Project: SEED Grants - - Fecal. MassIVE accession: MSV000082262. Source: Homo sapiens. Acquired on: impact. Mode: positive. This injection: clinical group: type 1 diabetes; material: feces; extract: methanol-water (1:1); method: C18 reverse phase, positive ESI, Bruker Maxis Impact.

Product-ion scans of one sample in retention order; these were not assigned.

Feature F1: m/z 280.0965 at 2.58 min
mz = [92.051, 93.055, 95.062, 108.046, 109.049, 110.061, 122.073, 123.079, 124.088, 125.074, 125.091, 156.013, 157.016, 186.035, 204.046, 205.049, 213.116, 214.118];
intensity = [37, 4, 5, 61, 5, 6, 8, 4, 100, 4, 8, 47, 4, 17, 57, 6, 20, 4];

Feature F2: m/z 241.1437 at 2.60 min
mz = [74.932, 98.977, 105.036, 105.072, 110.977, 116.987, 126.056, 127.061, 128.988, 146.998, 165.010, 169.082, 194.121, 199.066, 217.077, 225.048, 239.178, 241.144];
intensity = [14, 10, 10, 14, 64, 13, 46, 10, 73, 38, 20, 13, 19, 23, 31, 11, 11, 100];

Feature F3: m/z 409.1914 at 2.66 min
mz = [162.994, 166.971, 201.083, 203.099, 219.094, 221.109, 248.152, 272.962, 290.972, 301.101, 302.105, 319.116, 345.191, 347.170, 391.198, 392.202, 407.193, 409.191];
intensity = [3, 2, 2, 3, 3, 4, 3, 3, 2, 5, 4, 2, 2, 2, 45, 8, 28, 100];

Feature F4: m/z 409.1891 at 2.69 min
mz = [162.993, 201.082, 203.096, 210.962, 219.093, 221.109, 272.964, 301.102, 302.103, 319.107, 323.122, 323.203, 347.172, 384.075, 391.197, 392.201, 407.192, 409.189];
intensity = [2, 2, 3, 2, 4, 3, 2, 4, 2, 2, 2, 2, 4, 2, 33, 6, 26, 100];

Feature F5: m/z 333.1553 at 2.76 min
mz = [84.082, 105.037, 123.045, 137.060, 147.049, 149.062, 150.066, 151.040, 172.138, 175.081, 181.053, 192.105, 215.059, 257.127, 275.141, 303.117, 331.175, 333.156];
intensity = [7, 19, 6, 6, 7, 73, 15, 6, 6, 7, 14, 6, 6, 6, 14, 8, 13, 100];

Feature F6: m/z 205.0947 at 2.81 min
mz = [84.961, 100.993, 113.039, 119.003, 126.047, 135.052, 137.015, 139.054, 145.020, 148.060, 161.015, 161.069, 163.031, 174.988, 181.041, 183.081, 189.048, 205.095];
intensity = [14, 44, 15, 46, 30, 8, 24, 40, 49, 15, 8, 58, 100, 10, 65, 32, 27, 13];

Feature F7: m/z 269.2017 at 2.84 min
mz = [70.067, 71.068, 112.089, 136.075, 140.035, 149.062, 159.035, 177.047, 195.057, 205.176, 219.111, 233.167, 249.113, 249.154, 251.178, 252.197, 267.120, 267.159];
intensity = [100, 5, 36, 4, 3, 5, 8, 8, 11, 4, 3, 4, 4, 4, 9, 3, 6, 22];

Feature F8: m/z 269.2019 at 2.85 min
mz = [70.067, 71.069, 84.962, 102.092, 105.037, 107.086, 112.089, 137.111, 141.024, 149.100, 159.037, 177.047, 195.058, 204.142, 249.140, 251.179, 267.122, 267.162];
intensity = [100, 6, 6, 8, 5, 5, 25, 6, 5, 6, 7, 14, 12, 7, 5, 10, 9, 24];

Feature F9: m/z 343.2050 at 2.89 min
mz = [102.096, 105.037, 123.120, 124.122, 145.053, 151.082, 163.080, 181.055, 201.047, 202.111, 203.115, 215.062, 283.151, 299.122, 323.199, 324.199, 341.164, 341.204];
intensity = [9, 27, 22, 8, 52, 9, 29, 20, 14, 100, 11, 8, 7, 11, 14, 9, 21, 32];

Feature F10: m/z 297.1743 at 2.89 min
mz = [120.084, 123.050, 137.062, 175.088, 181.053, 197.019, 215.028, 221.073, 222.083, 233.969, 237.165, 258.969, 261.168, 279.169, 295.077, 295.122, 295.155, 297.172];
intensity = [4, 5, 4, 5, 4, 4, 6, 6, 10, 4, 4, 13, 6, 11, 20, 5, 9, 100];

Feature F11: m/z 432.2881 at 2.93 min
mz = [87.047, 89.062, 90.066, 107.073, 131.073, 133.089, 134.093, 177.117, 178.120, 221.144, 231.059, 249.069, 283.180, 327.208, 355.140, 371.235, 415.262, 416.263];
intensity = [4, 72, 5, 2, 2, 100, 6, 38, 3, 6, 4, 3, 2, 3, 2, 4, 18, 4];

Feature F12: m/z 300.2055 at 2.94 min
mz = [81.073, 84.083, 99.047, 102.094, 115.041, 123.120, 128.111, 145.053, 159.069, 193.042, 193.144, 195.037, 202.112, 203.115, 213.048, 216.128, 231.060, 249.070];
intensity = [14, 15, 13, 70, 10, 47, 9, 46, 20, 9, 11, 10, 85, 8, 40, 34, 100, 61];

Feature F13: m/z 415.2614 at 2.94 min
mz = [87.046, 89.062, 90.065, 107.071, 123.120, 131.073, 133.089, 134.092, 145.053, 177.117, 178.121, 202.112, 216.127, 227.111, 231.060, 239.128, 249.069, 413.225];
intensity = [5, 100, 7, 4, 4, 3, 92, 6, 8, 20, 3, 27, 3, 4, 4, 2, 6, 4];

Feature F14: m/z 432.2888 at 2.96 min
mz = [87.047, 89.062, 90.066, 107.073, 133.089, 134.093, 175.101, 177.117, 178.120, 221.144, 227.109, 239.154, 249.070, 283.182, 327.211, 371.236, 415.263, 416.268];
intensity = [5, 92, 5, 3, 100, 7, 2, 34, 3, 5, 3, 2, 2, 2, 2, 3, 14, 3];

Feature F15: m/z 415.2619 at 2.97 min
mz = [87.046, 89.062, 90.065, 99.046, 133.089, 134.091, 158.122, 177.116, 195.127, 221.141, 227.112, 231.058, 239.129, 249.070, 259.091, 277.102, 299.083, 413.225];
intensity = [5, 100, 5, 3, 69, 5, 2, 19, 2, 2, 4, 6, 2, 6, 5, 4, 2, 12];

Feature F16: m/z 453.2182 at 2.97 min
mz = [239.065, 257.076, 281.076, 299.087, 317.098, 393.218, 394.221, 451.224, 453.222];
intensity = [3, 6, 1, 10, 3, 21, 4, 100, 12];

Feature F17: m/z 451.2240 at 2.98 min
mz = [211.098, 225.115, 239.065, 239.095, 257.077, 299.087, 393.218, 394.222, 395.226, 451.224];
intensity = [1, 1, 1, 1, 1, 2, 23, 5, 1, 100];

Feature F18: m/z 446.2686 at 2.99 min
mz = [87.046, 89.062, 103.041, 131.073, 133.089, 147.070, 163.101, 175.102, 177.117, 191.093, 233.086, 249.073, 257.073, 265.111, 281.077, 299.087, 393.217, 444.238];
intensity = [21, 44, 100, 14, 64, 20, 8, 12, 26, 7, 11, 8, 9, 8, 8, 10, 75, 8];

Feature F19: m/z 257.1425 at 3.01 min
mz = [105.073, 107.085, 119.088, 133.107, 137.099, 151.024, 165.144, 166.149, 179.114, 181.059, 199.070, 215.031, 215.066, 217.080, 233.073, 234.960, 235.091, 257.142];
intensity = [7, 7, 9, 9, 6, 9, 7, 7, 7, 22, 53, 8, 11, 100, 13, 14, 79, 23];

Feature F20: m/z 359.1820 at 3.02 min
mz = [163.079, 181.059, 197.054, 199.069, 200.073, 214.112, 215.065, 217.081, 218.083, 233.076, 235.092, 236.095, 237.093, 253.101, 357.198, 359.183];
intensity = [1, 5, 1, 31, 3, 1, 5, 86, 6, 7, 100, 8, 1, 2, 2, 4];

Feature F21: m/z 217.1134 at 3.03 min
mz = [81.073, 83.051, 111.048, 119.090, 125.099, 131.006, 149.017, 151.048, 155.074, 167.037, 173.086, 181.059, 187.072, 197.015, 199.000, 199.069, 215.027, 215.060];
intensity = [24, 31, 25, 25, 19, 42, 38, 21, 62, 20, 34, 34, 20, 23, 19, 100, 26, 18];

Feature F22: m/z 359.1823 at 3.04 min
mz = [70.067, 105.036, 181.058, 197.054, 199.069, 200.073, 214.114, 215.064, 217.080, 218.083, 219.082, 233.075, 235.091, 236.096, 237.094, 253.104, 357.201, 359.179];
intensity = [1, 1, 8, 2, 35, 3, 2, 7, 92, 8, 2, 8, 100, 8, 2, 3, 2, 4];

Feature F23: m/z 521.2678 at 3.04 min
mz = [89.062, 133.090, 177.117, 199.071, 217.080, 235.092, 236.095, 267.163, 277.114, 279.129, 359.182, 360.186, 521.268];
intensity = [1, 1, 1, 1, 5, 12, 1, 3, 1, 1, 9, 2, 100];

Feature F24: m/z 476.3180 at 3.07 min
mz = [87.047, 89.062, 90.066, 107.074, 131.074, 133.090, 134.094, 175.102, 177.117, 178.121, 221.145, 239.156, 249.124, 265.172, 327.211, 415.264, 459.291, 460.294];
intensity = [5, 72, 4, 2, 3, 100, 7, 2, 35, 3, 6, 2, 7, 2, 2, 3, 15, 4];

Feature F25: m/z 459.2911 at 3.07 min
mz = [87.047, 89.063, 90.066, 107.074, 131.075, 133.090, 134.093, 135.097, 175.100, 177.118, 178.120, 221.144, 234.156, 249.123, 283.183, 459.289];
intensity = [6, 100, 6, 2, 3, 88, 8, 1, 2, 22, 3, 3, 1, 3, 1, 2];

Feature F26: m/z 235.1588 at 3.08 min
mz = [84.084, 85.087, 91.057, 115.058, 129.074, 146.101, 157.106, 174.133, 175.137, 235.159];
intensity = [100, 8, 3, 2, 6, 2, 1, 10, 2, 2];

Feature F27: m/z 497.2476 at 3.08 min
mz = [249.122, 437.248, 438.251, 495.253, 497.248];
intensity = [2, 12, 3, 100, 81];

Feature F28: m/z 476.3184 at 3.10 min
mz = [84.083, 87.047, 89.063, 90.067, 103.043, 131.074, 133.090, 134.094, 175.103, 177.117, 178.123, 221.146, 234.157, 235.159, 249.121, 256.059, 459.292, 460.294];
intensity = [3, 7, 83, 4, 4, 5, 100, 8, 2, 36, 3, 6, 19, 4, 4, 3, 13, 4];

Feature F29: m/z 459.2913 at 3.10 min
mz = [84.084, 89.062, 99.047, 133.090, 164.078, 177.118, 181.056, 216.124, 219.111, 233.081, 234.156, 235.161, 238.048, 249.082, 249.124, 256.058, 285.115, 457.259];
intensity = [19, 94, 10, 63, 9, 10, 19, 10, 9, 8, 100, 19, 8, 11, 9, 11, 9, 18];

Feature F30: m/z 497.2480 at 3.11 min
mz = [437.247, 438.250, 495.253, 497.255];
intensity = [14, 3, 100, 7];

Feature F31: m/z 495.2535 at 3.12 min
mz = [84.084, 151.044, 181.054, 234.156, 235.114, 235.159, 249.083, 251.134, 257.097, 265.111, 267.164, 268.167, 437.246, 438.249, 439.251, 493.274, 493.307, 495.254];
intensity = [1, 1, 1, 8, 1, 2, 1, 1, 1, 1, 4, 1, 19, 4, 1, 2, 1, 100];

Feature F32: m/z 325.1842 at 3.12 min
mz = [83.088, 96.084, 124.080, 126.095, 136.080, 137.083, 138.095, 164.076, 165.078, 166.083, 179.006, 182.087, 183.089, 197.019, 215.028, 250.113, 267.162, 323.155];
intensity = [2, 2, 13, 4, 43, 3, 1, 100, 9, 1, 1, 16, 1, 2, 3, 1, 1, 3];

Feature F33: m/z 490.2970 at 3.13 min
mz = [84.083, 89.063, 103.043, 109.104, 133.090, 181.055, 234.155, 235.160, 257.097, 261.109, 265.112, 265.150, 267.164, 281.142, 347.134, 437.246, 487.229, 488.228];
intensity = [15, 21, 38, 14, 21, 14, 100, 20, 64, 12, 19, 17, 40, 12, 20, 35, 34, 26];

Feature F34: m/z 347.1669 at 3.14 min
mz = [84.084, 102.093, 115.042, 123.120, 126.058, 143.099, 145.054, 156.107, 159.071, 162.082, 181.052, 186.153, 202.113, 204.069, 207.056, 216.131, 345.152, 347.168];
intensity = [19, 14, 14, 31, 11, 81, 51, 21, 15, 12, 12, 17, 73, 91, 18, 53, 97, 100];

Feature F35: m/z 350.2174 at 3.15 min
mz = [84.084, 99.048, 102.096, 115.043, 123.121, 143.099, 145.054, 156.108, 159.072, 186.155, 202.113, 203.117, 216.130, 229.044, 243.154, 261.109, 324.227, 348.172];
intensity = [13, 12, 11, 10, 29, 23, 45, 5, 22, 6, 100, 7, 29, 6, 7, 5, 7, 5];

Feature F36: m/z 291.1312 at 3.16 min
mz = [84.964, 91.057, 135.073, 160.998, 163.033, 179.008, 181.052, 189.057, 197.019, 198.021, 202.114, 207.059, 215.030, 216.163, 248.114, 251.087, 261.109, 291.128];
intensity = [10, 9, 11, 22, 15, 40, 19, 16, 88, 10, 12, 18, 100, 9, 16, 10, 9, 65];

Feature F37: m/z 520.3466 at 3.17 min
mz = [87.047, 89.063, 90.067, 131.075, 133.090, 134.094, 175.102, 177.118, 178.122, 221.146, 265.173, 271.139, 283.183, 415.265, 459.293, 503.320, 504.324, 520.347];
intensity = [5, 65, 4, 4, 100, 7, 4, 39, 4, 8, 3, 7, 2, 2, 2, 18, 4, 3];

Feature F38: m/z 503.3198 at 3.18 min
mz = [73.068, 87.047, 89.063, 90.066, 107.074, 117.094, 131.075, 133.090, 134.094, 158.125, 175.102, 177.118, 178.121, 221.146, 271.139, 283.183, 501.244, 503.318];
intensity = [1, 8, 100, 6, 2, 1, 4, 97, 8, 1, 3, 31, 3, 3, 4, 1, 1, 2];

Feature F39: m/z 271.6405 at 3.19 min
mz = [100.995, 119.005, 137.017, 139.057, 145.022, 161.071, 163.033, 174.079, 181.044, 183.084, 189.050, 205.098, 207.061, 225.071, 227.112, 233.077, 249.125, 251.088];
intensity = [15, 17, 14, 24, 29, 52, 64, 15, 45, 28, 38, 19, 100, 21, 31, 54, 53, 85];

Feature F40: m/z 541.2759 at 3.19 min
mz = [481.275, 482.276, 539.282, 541.278];
intensity = [8, 1, 100, 41];

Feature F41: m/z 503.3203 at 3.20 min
mz = [87.047, 89.063, 90.066, 112.116, 133.091, 134.095, 158.123, 177.117, 180.109, 181.055, 249.122, 251.135, 275.090, 293.146, 297.147, 327.134, 501.242, 501.283];
intensity = [7, 100, 8, 3, 90, 6, 8, 25, 4, 4, 4, 6, 7, 3, 6, 3, 5, 5];

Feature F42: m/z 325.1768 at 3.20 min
mz = [83.089, 123.122, 126.096, 136.081, 137.065, 145.054, 164.076, 165.061, 167.076, 182.087, 202.115, 263.171, 297.147, 305.145, 307.162, 307.211, 323.157, 323.202];
intensity = [34, 14, 80, 100, 45, 18, 35, 30, 12, 53, 18, 56, 13, 26, 22, 17, 67, 15];

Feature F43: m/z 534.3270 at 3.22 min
mz = [87.047, 89.063, 103.043, 131.076, 133.091, 147.072, 177.119, 181.055, 249.119, 279.134, 297.148, 307.158, 315.154, 337.113, 481.274, 495.166, 517.297, 531.195];
intensity = [20, 54, 100, 17, 89, 18, 38, 19, 37, 11, 22, 10, 10, 12, 75, 11, 17, 10];

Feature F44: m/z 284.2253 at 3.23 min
mz = [70.068, 71.071, 85.031, 98.979, 112.091, 119.092, 123.048, 128.990, 153.061, 159.123, 161.138, 181.056, 182.060, 218.018, 219.023, 237.036, 240.122, 265.151];
intensity = [100, 7, 3, 5, 35, 6, 3, 3, 4, 10, 3, 26, 4, 4, 5, 7, 3, 6];

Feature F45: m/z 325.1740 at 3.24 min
mz = [136.079, 140.050, 152.089, 163.033, 167.075, 181.057, 187.084, 207.061, 249.120, 251.092, 263.170, 267.164, 277.105, 305.147, 307.215, 323.158, 323.194, 325.175];
intensity = [27, 23, 17, 17, 19, 71, 27, 24, 28, 24, 23, 17, 19, 35, 28, 100, 38, 48];

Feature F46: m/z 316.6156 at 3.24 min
mz = [98.979, 105.037, 107.054, 110.980, 128.991, 147.002, 149.065, 159.088, 167.077, 181.055, 187.081, 189.102, 194.109, 204.085, 214.023, 219.108, 232.034, 249.121];
intensity = [36, 34, 15, 16, 15, 14, 100, 28, 46, 13, 17, 14, 13, 12, 13, 15, 16, 35];

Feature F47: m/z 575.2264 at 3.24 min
mz = [133.091, 167.077, 181.055, 249.121, 250.124, 293.152, 337.117, 443.180, 495.169, 496.173, 570.338, 571.337, 572.340, 573.341, 575.227];
intensity = [1, 1, 3, 8, 2, 2, 1, 1, 3, 1, 2, 19, 100, 15, 79];

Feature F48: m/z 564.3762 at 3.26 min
mz = [87.048, 89.063, 90.067, 131.075, 133.091, 134.095, 175.103, 177.119, 178.122, 221.147, 265.174, 293.154, 309.202, 327.212, 503.323, 547.349, 548.352, 564.377];
intensity = [4, 52, 3, 4, 100, 9, 4, 43, 4, 9, 4, 7, 3, 2, 3, 23, 7, 6];

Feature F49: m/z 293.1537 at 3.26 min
mz = [139.057, 145.023, 161.071, 163.034, 174.079, 181.045, 183.085, 189.051, 196.093, 205.099, 207.062, 225.072, 233.078, 249.127, 251.089, 271.140, 277.106, 293.154];
intensity = [18, 21, 43, 45, 18, 30, 21, 30, 17, 15, 76, 16, 52, 22, 81, 47, 57, 100];

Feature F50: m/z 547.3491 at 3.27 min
mz = [87.047, 89.063, 90.066, 107.074, 117.096, 131.075, 133.091, 134.094, 175.104, 177.119, 178.122, 181.055, 221.146, 285.141, 293.153, 319.118, 337.115, 547.349];
intensity = [7, 79, 4, 2, 1, 5, 100, 8, 3, 28, 3, 1, 3, 4, 4, 3, 1, 2];

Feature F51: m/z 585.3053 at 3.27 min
mz = [181.057, 249.124, 267.166, 268.170, 293.153, 323.157, 525.302, 583.311, 585.306];
intensity = [1, 1, 1, 1, 3, 1, 2, 42, 100];

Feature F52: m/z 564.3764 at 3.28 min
mz = [87.048, 89.063, 90.066, 103.043, 131.075, 133.091, 134.094, 175.103, 177.119, 178.122, 221.147, 265.173, 267.166, 293.155, 503.322, 547.349, 548.353, 564.376];
intensity = [6, 59, 3, 2, 5, 100, 8, 4, 41, 4, 8, 3, 3, 2, 2, 19, 5, 5];

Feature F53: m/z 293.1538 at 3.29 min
mz = [139.057, 145.023, 161.072, 163.034, 174.079, 181.045, 183.085, 185.091, 189.051, 207.062, 225.074, 227.113, 233.078, 249.125, 251.089, 271.140, 277.105, 293.153];
intensity = [20, 17, 46, 52, 20, 34, 23, 40, 36, 86, 16, 19, 51, 18, 82, 44, 49, 100];

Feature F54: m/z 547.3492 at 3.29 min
mz = [87.048, 89.063, 133.091, 134.096, 177.119, 181.056, 245.077, 263.089, 267.165, 285.139, 293.151, 301.108, 305.147, 307.164, 319.117, 320.120, 337.117, 545.281];
intensity = [9, 84, 100, 6, 33, 6, 6, 10, 59, 7, 6, 16, 9, 30, 41, 7, 15, 13];

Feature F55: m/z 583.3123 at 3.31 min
mz = [219.109, 267.167, 268.170, 269.175, 335.169, 337.116, 337.174, 338.124, 339.192, 525.183, 525.305, 526.189, 526.307, 581.327, 583.312];
intensity = [1, 30, 5, 1, 1, 3, 1, 1, 1, 3, 8, 1, 2, 1, 100];

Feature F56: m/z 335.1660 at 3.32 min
mz = [133.069, 139.061, 149.065, 151.045, 154.128, 155.112, 161.071, 163.035, 168.109, 172.141, 183.085, 207.063, 209.135, 233.076, 251.089, 271.106, 313.155, 335.166];
intensity = [24, 15, 15, 72, 15, 15, 31, 20, 16, 14, 21, 31, 21, 22, 29, 21, 46, 100];

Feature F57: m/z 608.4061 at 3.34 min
mz = [87.048, 89.064, 90.067, 131.076, 133.091, 134.095, 175.104, 177.120, 178.123, 221.148, 265.175, 309.203, 315.169, 353.231, 547.351, 591.379, 592.383, 608.406];
intensity = [5, 49, 3, 5, 100, 8, 5, 45, 4, 11, 5, 3, 5, 2, 2, 24, 8, 10];

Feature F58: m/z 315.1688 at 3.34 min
mz = [145.023, 161.072, 163.035, 174.080, 181.046, 183.085, 189.051, 196.094, 205.099, 207.062, 218.108, 225.074, 233.079, 251.090, 271.141, 277.107, 293.155, 315.169];
intensity = [12, 25, 26, 15, 17, 14, 19, 16, 9, 49, 14, 10, 36, 56, 16, 43, 38, 100];

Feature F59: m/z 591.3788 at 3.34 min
mz = [87.048, 89.064, 90.067, 107.075, 117.096, 131.076, 133.091, 134.095, 175.104, 177.119, 178.122, 221.148, 265.175, 267.168, 315.169, 315.671, 591.381];
intensity = [8, 74, 3, 2, 2, 5, 100, 8, 3, 37, 3, 5, 2, 2, 7, 2, 3];

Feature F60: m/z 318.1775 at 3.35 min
mz = [145.023, 150.098, 161.072, 163.035, 181.048, 189.051, 207.062, 208.066, 225.074, 233.080, 234.082, 251.090, 252.093, 277.108, 278.110, 315.169, 315.670, 316.171];
intensity = [15, 33, 29, 43, 30, 22, 60, 17, 15, 39, 15, 73, 21, 41, 21, 14, 100, 29];
